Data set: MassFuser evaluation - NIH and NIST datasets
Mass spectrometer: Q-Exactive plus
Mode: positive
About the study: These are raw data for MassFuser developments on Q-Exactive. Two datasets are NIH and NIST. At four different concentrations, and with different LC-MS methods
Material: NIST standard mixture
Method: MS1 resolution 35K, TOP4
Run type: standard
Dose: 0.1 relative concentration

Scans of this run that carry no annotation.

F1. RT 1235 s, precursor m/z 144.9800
62.9295 (158)
103.9557 (124)
121.9662 (999)
144.9823 (36)

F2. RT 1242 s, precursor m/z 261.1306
58.0657 (58)
107.9673 (54)
110.9232 (26)
176.0006 (41)
194.0113 (173)
261.1307 (999)

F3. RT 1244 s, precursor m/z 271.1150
83.8768 (19)
124.0869 (26)
135.0027 (108)
225.1109 (35)
230.1407 (44)
263.1245 (21)
271.1154 (999)

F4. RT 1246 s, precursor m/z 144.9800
62.9295 (151)
103.9556 (127)
121.9662 (999)
144.9823 (35)

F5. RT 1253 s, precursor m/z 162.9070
90.9769 (999)
105.0340 (130)
116.9719 (159)
117.9796 (150)
121.0161 (651)
122.0714 (360)
128.9953 (94)
139.0266 (611)

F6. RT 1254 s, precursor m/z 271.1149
64.9777 (21)
66.0445 (16)
94.0743 (20)
117.9480 (22)
124.0877 (21)
135.0031 (142)
162.9985 (24)
164.0590 (18)
225.1095 (46)
230.1393 (26)
271.1152 (999)

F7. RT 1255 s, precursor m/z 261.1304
58.0657 (39)
72.9275 (25)
90.9766 (31)
107.1019 (22)
107.9668 (30)
176.0006 (33)
194.0115 (120)
209.7707 (24)
220.8180 (24)
261.1311 (999)

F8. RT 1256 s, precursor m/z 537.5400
64.0251 (27)
75.9938 (32)
80.9480 (40)
89.0594 (53)
97.9218 (36)
137.0075 (41)
235.1155 (33)
281.2954 (238)
282.2789 (999)
283.2806 (50)
299.3052 (233)
407.2535 (36)
537.5385 (49)

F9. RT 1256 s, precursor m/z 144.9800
62.9295 (154)
103.9557 (132)
121.9663 (999)
144.9823 (34)

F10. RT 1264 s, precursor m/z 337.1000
64.9778 (60)
80.9483 (119)
82.9448 (65)
83.9512 (47)
90.9766 (90)
102.0529 (50)
167.8391 (58)
184.8896 (271)
265.2305 (57)
337.1047 (999)

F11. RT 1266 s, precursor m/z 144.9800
62.9295 (148)
103.9556 (133)
121.9662 (999)
144.9823 (33)

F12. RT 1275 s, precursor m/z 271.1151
64.9779 (21)
93.9918 (22)
135.0029 (213)
225.1106 (47)
271.1153 (999)

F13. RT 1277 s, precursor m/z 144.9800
62.9295 (147)
103.9556 (136)
121.9662 (999)
144.9823 (34)

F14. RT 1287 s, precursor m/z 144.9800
62.9295 (156)
103.9556 (129)
121.9662 (999)
144.9823 (33)

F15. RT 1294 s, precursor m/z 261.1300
55.9230 (23)
86.0396 (24)
96.9140 (25)
110.0965 (22)
176.0039 (21)
194.0118 (103)
261.1310 (999)

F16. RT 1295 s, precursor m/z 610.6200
90.9771 (72)
128.9523 (56)
135.8446 (57)
171.0498 (54)
197.0018 (65)
230.0113 (62)
281.2955 (365)
282.2790 (999)
299.3053 (118)
305.7094 (61)
309.3278 (254)
310.3100 (714)
327.3383 (210)
393.8419 (60)
404.8536 (58)
406.8072 (63)
498.3165 (61)
504.2267 (70)
561.8157 (59)
565.5674 (285)

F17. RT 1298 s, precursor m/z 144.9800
62.9295 (156)
103.9556 (136)
121.9662 (999)
144.9822 (35)

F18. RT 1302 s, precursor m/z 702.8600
63.9291 (33)
75.8941 (31)
90.9769 (389)
158.9643 (456)
220.1409 (42)
226.9516 (999)
273.0319 (37)
314.1286 (52)
374.8023 (43)

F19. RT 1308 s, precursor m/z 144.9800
62.9295 (159)
103.9557 (136)
121.9663 (999)
144.9823 (36)

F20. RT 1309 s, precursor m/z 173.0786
89.0710 (36)
130.0614 (203)
131.0818 (174)
145.1309 (27)
173.0780 (999)

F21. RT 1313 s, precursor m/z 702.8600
59.0498 (62)
64.9777 (50)
88.8729 (43)
90.9766 (702)
117.0907 (44)
158.9642 (634)
226.9520 (999)
358.1463 (47)
362.9294 (66)
384.0789 (52)
436.9521 (57)
613.5621 (72)

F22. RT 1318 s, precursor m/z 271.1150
52.0807 (29)
62.9825 (31)
135.0026 (338)
162.9983 (51)
271.1154 (999)

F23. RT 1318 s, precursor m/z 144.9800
62.9295 (159)
103.9556 (130)
121.9662 (999)
144.9823 (34)

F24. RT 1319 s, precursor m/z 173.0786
67.0909 (27)
130.0616 (264)
131.0815 (217)
173.0786 (999)

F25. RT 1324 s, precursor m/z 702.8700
59.0498 (39)
66.0639 (22)
90.9767 (397)
91.9244 (42)
136.1718 (28)
158.9644 (444)
226.9518 (999)
347.0020 (29)
362.9258 (120)
518.6710 (30)

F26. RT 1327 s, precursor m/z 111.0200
70.0655 (111)
78.9990 (23)
88.0044 (999)
89.0021 (227)
97.0097 (523)
98.0073 (127)

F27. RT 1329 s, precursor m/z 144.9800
62.9295 (146)
103.9556 (136)
121.9662 (999)
144.9822 (34)

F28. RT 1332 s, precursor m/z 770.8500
59.9596 (33)
72.9918 (31)
85.9759 (33)
90.9766 (351)
129.1136 (34)
140.8230 (35)
158.9642 (407)
226.9517 (999)
362.9262 (49)
430.9138 (53)
630.4388 (46)
660.2838 (51)

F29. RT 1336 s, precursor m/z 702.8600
50.9484 (21)
59.0496 (55)
90.9768 (370)
158.9642 (628)
166.2054 (23)
226.9519 (999)
294.9381 (30)
362.9277 (145)
490.1269 (27)
624.6332 (32)

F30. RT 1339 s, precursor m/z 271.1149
90.9772 (25)
135.0029 (321)
162.9990 (48)
225.1108 (44)
271.1152 (999)

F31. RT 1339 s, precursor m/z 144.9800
62.9295 (160)
103.9556 (134)
121.9662 (999)
144.9823 (37)

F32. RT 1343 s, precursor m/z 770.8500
90.9767 (509)
158.9642 (588)
226.9519 (999)
362.9271 (170)
511.1181 (51)
511.1881 (43)
578.7330 (45)

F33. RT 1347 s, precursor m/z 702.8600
59.0499 (31)
90.9768 (537)
120.1631 (20)
158.9642 (699)
226.9518 (999)
294.9369 (46)
329.1702 (26)
362.9267 (161)

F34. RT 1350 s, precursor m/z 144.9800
62.9295 (159)
103.9556 (131)
121.9662 (999)
144.9823 (35)

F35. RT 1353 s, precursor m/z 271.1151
54.9988 (28)
64.0342 (31)
74.9154 (27)
109.0272 (32)
124.9554 (30)
135.0029 (367)
153.9567 (32)
162.9982 (60)
174.0842 (36)
225.1103 (42)
271.1151 (999)

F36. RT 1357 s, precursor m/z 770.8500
87.8920 (34)
90.9768 (457)
101.0712 (33)
106.9091 (30)
107.8897 (31)
158.9644 (633)
161.0186 (34)
226.9518 (999)
246.1180 (35)
362.9269 (73)
369.8175 (37)
690.5331 (40)
768.0240 (40)

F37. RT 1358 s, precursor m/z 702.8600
90.9767 (472)
158.9642 (592)
164.8927 (26)
226.9520 (999)
294.9398 (31)
354.6690 (28)
362.9272 (130)
397.9365 (26)
441.0172 (27)
533.8890 (23)
574.3370 (25)
619.9855 (25)

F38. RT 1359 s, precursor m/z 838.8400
90.9768 (288)
96.0425 (40)
98.0949 (40)
158.9642 (426)
181.8857 (46)
198.9623 (51)
226.9516 (999)
261.2923 (43)
362.9255 (71)
445.0725 (52)
466.5103 (51)
529.5244 (51)

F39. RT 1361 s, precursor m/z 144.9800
62.9295 (150)
103.9557 (140)
121.9662 (999)
144.9823 (35)

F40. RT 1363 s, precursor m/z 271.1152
55.9728 (20)
76.0001 (21)
120.1392 (25)
135.0029 (308)
162.9982 (40)
262.2400 (24)
271.1150 (999)

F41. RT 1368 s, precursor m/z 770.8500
90.9767 (424)
123.9928 (26)
131.1596 (30)
158.9643 (533)
194.1716 (32)
226.9518 (999)
262.8577 (30)
362.9281 (114)
489.6854 (35)
515.2367 (35)
535.3033 (37)
714.1744 (42)

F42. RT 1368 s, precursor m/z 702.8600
90.9766 (440)
158.9643 (656)
226.9520 (999)
294.9408 (23)
362.9280 (128)
365.9227 (22)

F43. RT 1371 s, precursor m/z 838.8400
56.0658 (33)
61.9497 (46)
63.0775 (37)
84.0797 (42)
90.9768 (498)
134.0425 (50)
137.1423 (50)
158.9644 (479)
194.0304 (43)
226.9518 (999)
273.8474 (54)
362.9247 (76)
411.2188 (55)
430.9144 (78)
702.5992 (53)
763.5042 (51)

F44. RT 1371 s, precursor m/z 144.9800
62.9295 (148)
103.9556 (143)
121.9663 (999)
144.9823 (35)

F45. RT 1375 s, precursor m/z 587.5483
50.9924 (18)
52.9838 (22)
90.9767 (107)
129.9936 (19)
162.9985 (52)
217.7770 (23)
358.1635 (28)
517.1480 (27)
587.5498 (999)

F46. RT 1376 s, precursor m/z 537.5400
58.9521 (28)
179.7913 (28)
281.2944 (333)
282.2786 (999)
282.3063 (43)
283.2838 (39)
299.3064 (229)
509.7003 (33)
537.5382 (44)

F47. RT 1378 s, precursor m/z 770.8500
52.9404 (21)
65.9565 (20)
90.9768 (473)
102.8951 (31)
158.9644 (510)
226.9520 (999)
298.1522 (28)
362.9248 (100)
464.1447 (31)
533.3977 (33)

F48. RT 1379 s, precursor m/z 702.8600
90.9768 (516)
117.8686 (21)
158.9644 (699)
226.9519 (999)
294.9384 (47)
357.3058 (22)
362.9266 (195)
608.1876 (29)

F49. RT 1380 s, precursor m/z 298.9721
87.0442 (22)
90.9767 (351)
162.9979 (999)
184.8893 (32)
230.9851 (35)

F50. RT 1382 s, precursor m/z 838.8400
90.9768 (362)
108.8870 (38)
158.9643 (579)
186.2365 (42)
208.0844 (50)
226.9520 (999)
362.9286 (103)
389.9509 (53)
419.1608 (49)
459.8394 (50)
